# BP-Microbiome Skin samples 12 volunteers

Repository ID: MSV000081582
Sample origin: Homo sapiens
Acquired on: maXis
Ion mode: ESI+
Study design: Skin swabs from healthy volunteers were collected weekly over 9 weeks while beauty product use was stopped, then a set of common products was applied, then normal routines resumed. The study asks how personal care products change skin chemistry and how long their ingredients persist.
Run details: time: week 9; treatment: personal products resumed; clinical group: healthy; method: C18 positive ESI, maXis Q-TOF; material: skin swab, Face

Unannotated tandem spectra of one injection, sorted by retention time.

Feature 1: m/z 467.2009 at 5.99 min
467.202;1.00 371.283;0.85 227.174;0.73 313.175;0.52 303.222;0.50
431.239;0.50 153.130;0.49 325.154;0.49 361.228;0.49 133.106;0.48
413.291;0.48 135.116;0.46 141.089;0.43 187.149;0.43 153.096;0.41
405.256;0.39 282.177;0.38 336.182;0.38 359.255;0.38 385.290;0.38
306.133;0.37 355.144;0.37 358.200;0.37 256.139;0.36 451.308;0.34
189.090;0.33 303.160;0.33 247.164;0.32

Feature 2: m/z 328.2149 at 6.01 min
231.231;1.00 169.197;0.68 189.014;0.37 125.100;0.36 203.054;0.34
185.158;0.30 233.030;0.29 311.220;0.27 326.345;0.25 249.270;0.24
268.277;0.24 311.320;0.23 310.216;0.22 93.069;0.21 194.120;0.21
248.257;0.21 170.201;0.21 309.216;0.18 171.021;0.16 123.120;0.14
309.170;0.14 211.094;0.10 232.018;0.06 101.851;0.03

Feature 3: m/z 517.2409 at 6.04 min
517.242;1.00 455.350;0.31 91.064;0.24 104.106;0.23 511.010;0.23
372.214;0.22 455.252;0.22 187.133;0.21 264.102;0.21 265.134;0.21
387.201;0.21 514.372;0.21 506.852;0.21 193.125;0.19 213.109;0.18
354.231;0.18 459.253;0.18 460.252;0.18 500.264;0.18 137.131;0.18
338.157;0.18 371.237;0.18 109.095;0.18 317.173;0.17 500.144;0.17
360.952;0.17 134.041;0.17 227.117;0.17

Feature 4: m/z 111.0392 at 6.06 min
109.035;1.00 97.026;0.83 88.022;0.67 79.015;0.25

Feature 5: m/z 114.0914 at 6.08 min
114.093;1.00 103.048;0.27

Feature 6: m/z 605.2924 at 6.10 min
605.294;1.00 485.346;0.17 473.262;0.11 323.278;0.09 569.334;0.08
293.219;0.08 478.314;0.08 227.201;0.08 371.198;0.08 425.352;0.08
193.033;0.07 367.222;0.07 109.077;0.07 221.156;0.07 368.255;0.07
431.346;0.07 602.205;0.07 421.038;0.07 603.411;0.07 229.141;0.07
239.099;0.07 341.197;0.07 357.160;0.07 385.236;0.07 457.316;0.07
525.335;0.07 329.090;0.07 157.064;0.06

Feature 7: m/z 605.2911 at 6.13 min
605.295;1.00 603.383;0.43 178.102;0.26 239.081;0.25 267.154;0.24
368.164;0.24 573.291;0.24 419.192;0.23 485.341;0.22 525.390;0.21
319.127;0.21 295.203;0.20 325.200;0.20 569.374;0.20 376.229;0.19
487.369;0.18 486.391;0.18 405.320;0.17 365.136;0.17 366.133;0.17
400.173;0.17 265.102;0.16 271.084;0.16 431.280;0.16 222.138;0.16
264.258;0.16 365.198;0.15 462.812;0.15

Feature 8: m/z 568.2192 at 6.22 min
149.060;1.00 193.087;0.62 341.102;0.60 94.046;0.54 320.688;0.51
566.306;0.49 523.106;0.45 247.158;0.44 132.103;0.43 140.066;0.43
194.093;0.42 381.160;0.42 143.108;0.41 531.377;0.41 105.035;0.40
243.121;0.40 553.357;0.40 566.367;0.40 375.242;0.38 149.098;0.38
359.119;0.37 550.093;0.37 551.320;0.36 221.123;0.35 251.070;0.35
512.152;0.35 161.128;0.34 437.312;0.34

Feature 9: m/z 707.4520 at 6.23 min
354.231;1.00 365.138;0.41 355.229;0.20 124.083;0.19 355.235;0.18
705.464;0.17 242.158;0.17 109.073;0.16 355.302;0.15 90.003;0.15
428.227;0.15 213.211;0.14 490.235;0.14 193.116;0.13 198.107;0.13
244.229;0.13 366.147;0.13 522.197;0.12 233.182;0.12 477.814;0.12
423.251;0.11 171.117;0.11 259.164;0.11 356.240;0.11 363.263;0.11
515.351;0.11 181.147;0.11 293.207;0.11

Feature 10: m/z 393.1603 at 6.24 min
393.162;1.00 303.186;0.47 285.175;0.36 218.990;0.28 321.186;0.27
267.163;0.25 297.239;0.21 179.090;0.19 375.146;0.19 205.181;0.19
286.172;0.18 182.982;0.15 165.119;0.15 301.159;0.15 307.272;0.15
339.265;0.14 305.234;0.14 287.212;0.13 295.220;0.13 377.155;0.13
378.329;0.13 167.031;0.11 304.182;0.11 369.160;0.09 164.061;0.09
375.250;0.06 285.250;0.05

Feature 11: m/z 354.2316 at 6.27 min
211.208;1.00 123.117;0.79 211.242;0.56 212.220;0.50 121.105;0.47
145.038;0.47 321.258;0.47 322.303;0.44 147.119;0.40 229.213;0.40
349.320;0.39 296.287;0.37 144.032;0.35 205.198;0.34 326.273;0.34
146.026;0.33 149.100;0.33 208.842;0.33 260.981;0.27 93.069;0.26
213.220;0.26 335.246;0.25 160.987;0.24 205.033;0.24 212.150;0.20
289.043;0.15 212.049;0.12 211.158;0.08

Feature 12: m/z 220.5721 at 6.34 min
105.032;1.00 161.096;0.32 209.067;0.32 218.070;0.30 179.000;0.29
213.153;0.29 137.094;0.27 160.929;0.26 163.077;0.23 212.979;0.23
90.977;0.23 215.027;0.22 91.066;0.21 192.027;0.19 203.141;0.12
163.929;0.11 197.012;0.05

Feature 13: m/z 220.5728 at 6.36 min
218.066;1.00 161.098;0.64 215.030;0.48 179.008;0.42 209.069;0.40
197.011;0.38 163.077;0.32 160.992;0.31 105.034;0.25 161.073;0.04

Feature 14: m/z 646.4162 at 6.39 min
317.175;1.00 120.956;0.38 339.156;0.30 318.178;0.29 317.220;0.23
211.146;0.16 457.244;0.15 644.380;0.15 319.185;0.14 190.954;0.14
209.135;0.14 138.966;0.14 140.061;0.13 241.144;0.13 165.084;0.13
293.198;0.12 125.060;0.12 219.138;0.12 405.176;0.12 315.191;0.11
463.270;0.11 335.217;0.11 337.114;0.11 127.154;0.11 365.139;0.11
387.205;0.11 428.799;0.11 166.133;0.11

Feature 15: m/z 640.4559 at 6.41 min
312.224;1.00 133.092;0.55 149.081;0.50 329.235;0.46 210.163;0.45
313.230;0.45 294.200;0.41 210.142;0.39 175.114;0.36 317.172;0.36
184.074;0.33 191.135;0.33 434.316;0.33 293.168;0.32 365.122;0.32
318.946;0.32 545.348;0.32 107.082;0.31 263.170;0.31 262.728;0.30
291.193;0.30 387.162;0.30 314.217;0.30 427.207;0.30 296.017;0.29
521.398;0.29 604.388;0.29 474.985;0.28

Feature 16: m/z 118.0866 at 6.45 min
118.086;1.00 91.136;0.10

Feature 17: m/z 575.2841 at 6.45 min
575.283;1.00 455.343;0.24 189.099;0.18 305.157;0.17 370.299;0.16
425.705;0.16 207.093;0.14 419.273;0.14 571.356;0.14 529.207;0.13
338.888;0.12 171.099;0.12 461.175;0.12 445.196;0.12 505.113;0.11
573.486;0.11 181.088;0.11 371.187;0.11 572.384;0.11 287.137;0.10
80.013;0.10 301.135;0.10 573.365;0.10 495.394;0.09 281.162;0.09
436.951;0.09 471.331;0.09 456.322;0.09

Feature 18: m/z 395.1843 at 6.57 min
395.184;1.00 228.211;0.39 337.251;0.35 208.162;0.32 223.132;0.30
164.928;0.29 227.204;0.29 393.295;0.29 149.139;0.28 83.089;0.28
331.189;0.27 182.023;0.26 175.095;0.24 277.143;0.24 326.021;0.23
393.229;0.21 309.275;0.21 377.190;0.19 295.220;0.17 239.151;0.16
377.305;0.16 277.094;0.16 393.327;0.14 344.393;0.13 313.742;0.10
373.734;0.09 229.761;0.07 301.211;0.07

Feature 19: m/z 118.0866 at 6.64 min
118.086;1.00 78.114;0.01

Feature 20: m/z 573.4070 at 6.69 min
573.403;1.00 133.086;0.55 373.220;0.55 571.469;0.52 481.305;0.51
430.051;0.48 565.394;0.45 112.100;0.45 449.266;0.42 189.115;0.41
111.069;0.41 549.273;0.41 124.081;0.40 235.156;0.40 87.040;0.37
211.129;0.37 221.135;0.37 564.891;0.37 571.398;0.36 89.061;0.36
142.070;0.36 339.148;0.36 398.298;0.36 493.316;0.36 278.721;0.35
385.179;0.35 540.323;0.34 181.126;0.34

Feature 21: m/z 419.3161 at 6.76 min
243.149;1.00 155.099;0.99 89.059;0.90 232.131;0.89 133.090;0.79
353.172;0.73 221.144;0.69 410.803;0.69 329.196;0.53 166.090;0.51
190.117;0.47 318.191;0.46 114.138;0.44 277.100;0.42 319.692;0.42
235.168;0.41 265.162;0.41 412.293;0.40 417.176;0.40 254.141;0.39
327.208;0.39 399.281;0.39 127.041;0.38 402.798;0.38 411.302;0.38
177.110;0.37 301.275;0.37 327.711;0.37

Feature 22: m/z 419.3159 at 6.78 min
329.190;1.00 133.084;0.85 318.191;0.82 410.796;0.79 221.140;0.63
411.304;0.63 388.258;0.57 395.170;0.54 105.035;0.52 175.098;0.51
163.075;0.48 387.228;0.48 318.700;0.48 113.131;0.47 327.207;0.46
341.268;0.46 354.223;0.46 89.059;0.45 99.115;0.45 198.227;0.45
397.248;0.45 115.079;0.44 413.274;0.44 320.186;0.44 413.764;0.44
220.931;0.40 227.123;0.40 199.130;0.39

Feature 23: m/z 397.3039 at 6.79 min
309.277;1.00 146.098;0.46 296.691;0.40 177.117;0.38 89.061;0.35
247.105;0.34 296.311;0.34 377.333;0.34 335.322;0.34 378.339;0.34
165.094;0.33 395.201;0.33 296.183;0.31 299.161;0.31 310.294;0.30
107.085;0.30 208.144;0.29 258.252;0.29 163.077;0.29 269.176;0.27
361.278;0.27 310.356;0.26 133.085;0.25 312.240;0.25 335.235;0.25
307.167;0.25 219.121;0.24 297.174;0.24

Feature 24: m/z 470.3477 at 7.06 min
177.113;1.00 462.340;0.79 89.061;0.72 133.085;0.72 178.120;0.66
404.283;0.61 380.238;0.59 370.740;0.56 188.105;0.55 153.916;0.54
283.166;0.53 279.708;0.52 124.079;0.51 232.124;0.51 221.132;0.50
371.229;0.49 462.842;0.49 140.069;0.48 362.225;0.46 131.073;0.46
166.087;0.46 391.260;0.46 452.260;0.46 195.123;0.44 254.100;0.43
117.092;0.42 252.158;0.42 468.169;0.42

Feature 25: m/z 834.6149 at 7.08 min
834.612;1.00 471.237;0.18 178.107;0.16 133.104;0.14 133.087;0.14
117.090;0.13 818.584;0.11 175.101;0.11 364.257;0.11 473.181;0.11
513.197;0.11 563.972;0.11 449.276;0.10 581.119;0.10 115.076;0.10
177.115;0.10 369.259;0.10 369.310;0.10 151.117;0.10 184.213;0.10
707.500;0.10 369.340;0.10 702.112;0.09 215.146;0.09 148.080;0.09
311.212;0.09 435.261;0.09 779.496;0.09

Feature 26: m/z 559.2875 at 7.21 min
559.289;1.00 439.340;0.15 479.378;0.07 257.245;0.06 525.427;0.06
384.300;0.06 387.314;0.06 181.019;0.06 347.258;0.06 291.227;0.05
499.419;0.05 509.380;0.05 515.264;0.05 239.090;0.05 307.307;0.05
226.946;0.05 237.123;0.05 325.265;0.05 522.367;0.05 183.116;0.05
455.328;0.05 557.386;0.05 238.871;0.05 449.325;0.05 133.089;0.05
506.374;0.04 533.349;0.04 542.520;0.04

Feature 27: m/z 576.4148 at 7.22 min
576.416;1.00 496.418;0.84 89.058;0.31 497.428;0.27 397.342;0.22
479.393;0.21 283.174;0.17 177.109;0.16 178.123;0.15 398.349;0.14
573.466;0.13 216.919;0.11 289.175;0.11 439.144;0.11 335.279;0.10
197.243;0.10 177.879;0.10 568.480;0.10 87.046;0.10 371.237;0.09
139.077;0.09 272.267;0.09 303.237;0.09 133.086;0.09 498.414;0.09
175.159;0.09 251.124;0.08 556.289;0.08

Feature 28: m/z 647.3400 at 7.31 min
647.340;1.00 527.386;0.14 168.109;0.11 210.116;0.10 311.292;0.10
622.040;0.09 207.173;0.09 644.486;0.09 146.090;0.09 175.093;0.08
243.146;0.08 173.078;0.08 89.062;0.08 317.297;0.08 265.103;0.08
175.116;0.08 505.332;0.08 347.246;0.08 177.111;0.07 528.402;0.07
284.261;0.07 345.049;0.07 512.917;0.07 567.394;0.07 135.099;0.07
523.128;0.07 226.955;0.06 221.070;0.06

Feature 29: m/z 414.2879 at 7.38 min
107.071;1.00 317.303;0.66 141.160;0.54 187.030;0.32 318.313;0.29
398.191;0.28 87.866;0.25 269.183;0.25 331.279;0.24 108.068;0.24
397.260;0.24 306.318;0.22 412.305;0.22 148.986;0.21 329.217;0.20
117.088;0.19 396.274;0.19 133.081;0.18 317.361;0.16 335.333;0.16
379.297;0.16 319.227;0.15 398.263;0.14 96.087;0.13 319.692;0.13
340.948;0.09 320.393;0.07

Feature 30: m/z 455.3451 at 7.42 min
133.085;1.00 446.838;0.51 348.723;0.47 221.139;0.46 340.216;0.45
449.306;0.44 89.062;0.38 151.101;0.34 351.192;0.32 121.099;0.32
199.126;0.32 349.777;0.31 453.409;0.31 124.086;0.30 349.224;0.29
85.100;0.29 177.112;0.29 174.935;0.28 204.945;0.28 438.323;0.28
453.328;0.27 447.347;0.27 453.278;0.27 267.148;0.26 285.284;0.26
163.146;0.26 277.134;0.26 197.229;0.25

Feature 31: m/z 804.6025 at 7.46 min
804.603;1.00 133.086;0.13 177.111;0.10 117.089;0.09 265.173;0.09
285.272;0.07 547.391;0.07 788.574;0.06 295.231;0.06 89.063;0.05
195.213;0.05 209.115;0.05 293.190;0.05 329.307;0.05 219.118;0.05
162.905;0.05 252.878;0.05 312.187;0.05 221.139;0.05 311.278;0.05
97.099;0.04 197.223;0.04 223.153;0.04 463.257;0.04 363.180;0.04
787.578;0.04 155.104;0.04 419.180;0.04

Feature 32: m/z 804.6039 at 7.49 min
804.600;1.00 787.579;0.26 802.462;0.22 171.102;0.21 222.023;0.21
178.120;0.21 795.456;0.20 97.099;0.19 128.149;0.19 229.153;0.18
790.563;0.18 140.064;0.18 131.068;0.17 329.210;0.17 677.467;0.17
485.265;0.17 537.365;0.17 111.113;0.17 125.133;0.16 531.350;0.16
558.279;0.16 251.067;0.16 573.291;0.16 239.179;0.16 289.128;0.15
585.416;0.15 293.174;0.15 305.073;0.15

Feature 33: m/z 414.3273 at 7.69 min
414.328;1.00 114.096;0.21 412.237;0.20 412.419;0.20 411.749;0.19
242.848;0.18 303.226;0.18 97.065;0.17 160.116;0.16 171.060;0.16
303.160;0.15 395.406;0.13 158.963;0.13 326.870;0.12 381.313;0.12
410.483;0.11 412.330;0.11 412.479;0.11 394.397;0.10 172.071;0.10
349.391;0.09 271.785;0.09 308.860;0.07 266.022;0.07 411.201;0.05
409.654;0.04

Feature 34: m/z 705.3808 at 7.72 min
705.381;1.00 585.426;0.14 586.440;0.12 605.452;0.09 156.949;0.07
250.205;0.06 449.321;0.06 223.126;0.06 303.226;0.06 313.277;0.06
702.504;0.05 349.270;0.05 365.146;0.05 386.400;0.05 481.555;0.05
309.174;0.05 604.408;0.05 479.350;0.05 294.872;0.05 601.421;0.05
309.125;0.05 565.404;0.05 675.458;0.05 603.431;0.04 133.088;0.04
437.421;0.04 227.126;0.04 690.948;0.04

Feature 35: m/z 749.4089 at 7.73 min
749.407;1.00 629.460;0.09 241.219;0.08 437.346;0.08 218.113;0.07
309.136;0.07 155.109;0.07 692.417;0.07 419.266;0.07 630.459;0.07
661.356;0.06 662.353;0.06 227.135;0.06 648.469;0.06 128.155;0.05
180.936;0.05 630.349;0.05 655.427;0.05 498.385;0.05 226.947;0.05
371.157;0.05 747.110;0.05 449.317;0.05 267.103;0.05 649.481;0.05
593.167;0.04 645.441;0.04 256.212;0.04

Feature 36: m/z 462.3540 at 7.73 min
340.211;1.00 89.061;0.96 177.109;0.78 340.706;0.78 192.074;0.68
351.203;0.64 454.833;0.64 381.259;0.62 91.066;0.61 221.138;0.60
293.226;0.60 145.089;0.59 453.843;0.58 265.164;0.57 286.854;0.57
200.955;0.55 191.108;0.54 383.327;0.52 456.313;0.52 456.823;0.50
279.007;0.49 325.209;0.49 155.097;0.48 459.345;0.48 449.127;0.47
133.095;0.46 447.402;0.44 289.145;0.44

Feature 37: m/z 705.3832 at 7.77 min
705.381;1.00 585.439;0.14 392.279;0.10 703.474;0.10 511.365;0.09
586.425;0.09 158.963;0.08 605.453;0.08 226.162;0.08 434.320;0.07
680.722;0.07 690.999;0.07 399.231;0.07 232.121;0.07 517.348;0.07
261.136;0.07 409.352;0.07 497.285;0.06 604.438;0.06 635.073;0.06
385.162;0.06 625.481;0.06 686.513;0.06 235.156;0.06 537.480;0.06
684.535;0.06 538.361;0.06 464.306;0.06

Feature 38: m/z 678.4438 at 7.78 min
598.487;1.00 133.084;0.56 227.123;0.33 199.130;0.32 425.344;0.31
519.181;0.30 581.479;0.30 211.092;0.30 618.357;0.30 111.077;0.29
419.318;0.28 323.192;0.28 342.782;0.28 343.327;0.28 475.371;0.28
473.691;0.27 277.210;0.27 416.908;0.26 676.445;0.25 200.949;0.23
349.183;0.23 239.080;0.23 153.088;0.22 226.952;0.22 273.183;0.22
342.849;0.22 653.221;0.22 599.502;0.22

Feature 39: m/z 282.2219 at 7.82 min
282.224;1.00 97.065;0.20 82.945;0.20 191.174;0.19 109.064;0.19
170.092;0.19 265.189;0.19 245.227;0.17 234.057;0.14 210.128;0.12
263.234;0.11 211.136;0.07 171.071;0.07 268.977;0.02

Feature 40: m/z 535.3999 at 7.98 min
133.084;1.00 526.883;0.99 177.114;0.63 527.890;0.55 526.915;0.46
529.369;0.46 313.305;0.43 124.079;0.39 415.764;0.37 85.103;0.36
381.262;0.36 528.874;0.36 232.133;0.35 305.160;0.35 528.403;0.35
221.140;0.34 344.256;0.34 146.094;0.33 246.140;0.33 417.248;0.33
155.107;0.32 225.252;0.32 528.366;0.32 216.928;0.31 290.160;0.31
421.289;0.31 483.288;0.31 283.186;0.30

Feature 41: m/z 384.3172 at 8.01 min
384.317;1.00 81.072;0.37 327.224;0.36 344.980;0.33 360.189;0.32
347.161;0.30 332.924;0.29 359.184;0.29 361.198;0.27 250.900;0.26
282.210;0.26 367.237;0.26 291.166;0.25 341.175;0.23 259.240;0.22
382.210;0.22 303.302;0.22 203.181;0.21 224.134;0.21 132.996;0.21
148.989;0.21 203.017;0.21 381.736;0.21 163.143;0.20 382.334;0.20
116.051;0.19 332.268;0.18 382.389;0.16

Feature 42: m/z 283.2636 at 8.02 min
247.240;1.00 265.255;0.99 181.163;0.82 163.145;0.70 167.148;0.65
121.101;0.60 95.088;0.59 266.258;0.54 213.185;0.53 137.129;0.53
153.125;0.49 182.168;0.49 227.202;0.49 97.102;0.47 108.093;0.47
195.171;0.46 248.242;0.45 135.118;0.44 164.150;0.44 139.109;0.44
223.246;0.44 81.067;0.43 85.111;0.43 224.211;0.43 149.134;0.42
158.158;0.42 157.120;0.42 94.076;0.41

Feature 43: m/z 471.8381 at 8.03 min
221.138;1.00 340.713;0.99 469.375;0.92 340.210;0.82 397.276;0.59
169.082;0.57 298.165;0.57 188.105;0.56 155.099;0.55 351.204;0.55
464.323;0.54 199.130;0.53 348.726;0.53 111.071;0.52 232.133;0.52
284.814;0.52 127.145;0.51 149.127;0.51 285.815;0.51 85.104;0.50
89.061;0.50 452.339;0.50 259.215;0.50 97.103;0.49 217.104;0.49
333.185;0.49 460.849;0.49 134.099;0.48

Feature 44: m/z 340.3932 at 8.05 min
340.393;1.00 229.192;0.14 211.106;0.13 197.226;0.13 291.159;0.13
271.045;0.12 338.383;0.12 296.297;0.11 325.060;0.11 214.243;0.11
163.077;0.11 98.996;0.10 270.973;0.10 226.189;0.09 265.250;0.09
283.273;0.09 319.966;0.08 115.074;0.08 319.010;0.08 317.900;0.08
293.242;0.08 269.959;0.07 147.075;0.06 285.068;0.06 240.237;0.03
275.009;0.01

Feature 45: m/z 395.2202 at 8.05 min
395.219;1.00 327.235;0.46 151.097;0.28 143.001;0.27 377.352;0.27
267.905;0.24 142.941;0.21 353.285;0.21 328.766;0.20 331.185;0.17
393.287;0.16 236.053;0.15 199.026;0.15 393.216;0.12 255.194;0.11
122.954;0.10 349.172;0.05 275.930;0.02

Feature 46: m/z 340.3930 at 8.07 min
340.394;1.00 163.082;0.07 107.091;0.06 301.141;0.05 126.080;0.05
334.965;0.05 278.256;0.04 302.796;0.04 290.234;0.03 96.122;0.03
279.225;0.03 293.242;0.03 163.176;0.02 216.948;0.02 230.047;0.01
338.105;0.01

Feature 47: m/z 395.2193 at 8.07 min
395.221;1.00 377.320;0.28 173.125;0.27 387.466;0.26 226.958;0.25
130.091;0.24 90.977;0.23 337.101;0.22 349.184;0.21 195.121;0.19
223.099;0.18 378.338;0.18 227.204;0.17 261.113;0.17 349.342;0.16
227.177;0.16 142.939;0.16 158.958;0.14 239.092;0.14 185.134;0.13
320.812;0.12 325.293;0.10 346.791;0.08

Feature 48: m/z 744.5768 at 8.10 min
744.577;1.00 727.559;0.30 248.930;0.22 113.061;0.21 740.836;0.20
200.045;0.20 429.037;0.19 395.206;0.19 238.853;0.19 274.838;0.18
169.121;0.18 231.198;0.18 557.137;0.17 605.429;0.17 237.111;0.17
319.187;0.17 111.117;0.17 133.088;0.16 177.106;0.16 680.478;0.16
101.086;0.16 250.183;0.16 185.080;0.15 120.956;0.15 132.941;0.14
215.140;0.14 505.332;0.14 177.127;0.14

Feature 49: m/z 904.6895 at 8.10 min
904.683;1.00 795.466;0.88 376.198;0.72 344.773;0.68 173.156;0.63
671.459;0.60 221.218;0.58 115.108;0.57 226.952;0.56 163.118;0.54
734.982;0.54 515.351;0.51 116.113;0.50 886.347;0.49 169.108;0.48
252.888;0.47 483.296;0.47 408.242;0.45 555.398;0.45 623.901;0.44
333.200;0.43 634.632;0.43 856.450;0.42 889.647;0.42 538.356;0.40
463.351;0.39 548.635;0.39 549.357;0.39

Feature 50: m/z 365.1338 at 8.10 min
141.004;1.00 347.304;0.70 179.093;0.68 289.253;0.68 348.277;0.64
285.284;0.62 151.095;0.59 183.111;0.53 226.955;0.53 197.079;0.39
140.000;0.09 203.782;0.09

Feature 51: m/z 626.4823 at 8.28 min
626.484;1.00 284.268;0.34 224.110;0.29 205.112;0.27 515.108;0.27
308.929;0.25 322.842;0.25 402.736;0.25 113.136;0.24 177.112;0.24
211.245;0.22 622.497;0.22 310.224;0.21 584.339;0.21 197.132;0.20
379.781;0.20 421.340;0.20 117.055;0.20 218.927;0.20 623.346;0.20
163.903;0.18 355.984;0.18 624.448;0.18 543.238;0.18 624.407;0.18
277.216;0.17 562.717;0.17 283.258;0.17
